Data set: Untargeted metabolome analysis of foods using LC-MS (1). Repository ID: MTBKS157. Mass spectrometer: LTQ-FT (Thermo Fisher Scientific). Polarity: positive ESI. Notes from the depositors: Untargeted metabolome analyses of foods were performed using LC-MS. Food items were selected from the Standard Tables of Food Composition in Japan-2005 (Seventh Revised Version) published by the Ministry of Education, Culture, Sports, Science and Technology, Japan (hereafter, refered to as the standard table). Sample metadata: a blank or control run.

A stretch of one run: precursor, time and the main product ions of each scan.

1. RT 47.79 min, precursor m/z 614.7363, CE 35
336.0212 [46%]; 364.4368 [42%]; 541.0846 [100%]; 545.5065 [49%]
596.1328 [75%]

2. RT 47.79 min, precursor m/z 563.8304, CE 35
182.9921 [38%]; 294.7026 [25%]; 359.2892 [77%]; 448.9459 [16%]
471.3216 [33%]; 504.4567 [23%]; 518.2484 [53%]; 527.3926 [22%]
532.7212 [19%]; 545.2751 [100%]

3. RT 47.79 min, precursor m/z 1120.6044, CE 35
448.5786 [69%]; 777.5887 [24%]; 817.3330 [19%]; 969.8063 [100%]

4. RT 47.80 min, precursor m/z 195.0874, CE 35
98.9846 [5%]; 109.9636 [5%]; 117.0763 [7%]; 125.0668 [3%]
138.0140 [100%]; 154.0568 [8%]; 156.9506 [6%]; 158.9885 [4%]
176.8970 [16%]; 178.0518 [3%]

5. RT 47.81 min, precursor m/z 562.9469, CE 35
341.3582 [24%]; 475.0029 [23%]; 497.9953 [32%]; 516.9155 [26%]
526.5230 [38%]; 528.8019 [24%]; 531.8058 [61%]; 545.1300 [100%]
546.0342 [27%]; 553.5383 [36%]

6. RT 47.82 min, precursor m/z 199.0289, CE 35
81.0966 [9%]; 82.0361 [7%]; 105.0639 [10%]; 121.0294 [11%]
125.0118 [24%]; 138.8836 [9%]; 142.0960 [7%]; 157.9548 [100%]
163.1565 [33%]; 180.9940 [40%]

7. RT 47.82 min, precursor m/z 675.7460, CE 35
197.1564 [46%]; 359.3053 [46%]; 575.5452 [17%]; 597.2237 [100%]
657.2605 [64%]

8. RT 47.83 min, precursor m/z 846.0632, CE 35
455.3520 [43%]; 798.5838 [100%]; 827.8259 [55%]; 828.8106 [22%]

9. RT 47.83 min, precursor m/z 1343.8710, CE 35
393.3477 [56%]; 638.1821 [100%]

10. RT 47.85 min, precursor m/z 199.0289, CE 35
80.9844 [15%]; 83.0844 [19%]; 96.9749 [24%]; 110.9050 [36%]
120.9879 [26%]; 122.9393 [17%]; 135.1288 [21%]; 152.8630 [15%]
157.9250 [100%]; 181.0281 [78%]

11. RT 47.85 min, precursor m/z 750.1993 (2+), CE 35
666.8674 [28%]; 732.3164 [100%]; 798.4429 [94%]; 828.0976 [15%]
844.6423 [21%]; 937.9177 [35%]; 1190.3492 [36%]; 1443.8395 [19%]
1487.2302 [89%]; 1491.8873 [17%]

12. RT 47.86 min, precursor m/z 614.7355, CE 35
497.3787 [52%]; 504.2503 [62%]; 507.3638 [41%]; 542.9052 [42%]
552.7939 [45%]; 572.1033 [31%]; 579.3268 [21%]; 582.6728 [100%]
589.4078 [63%]; 597.7642 [50%]
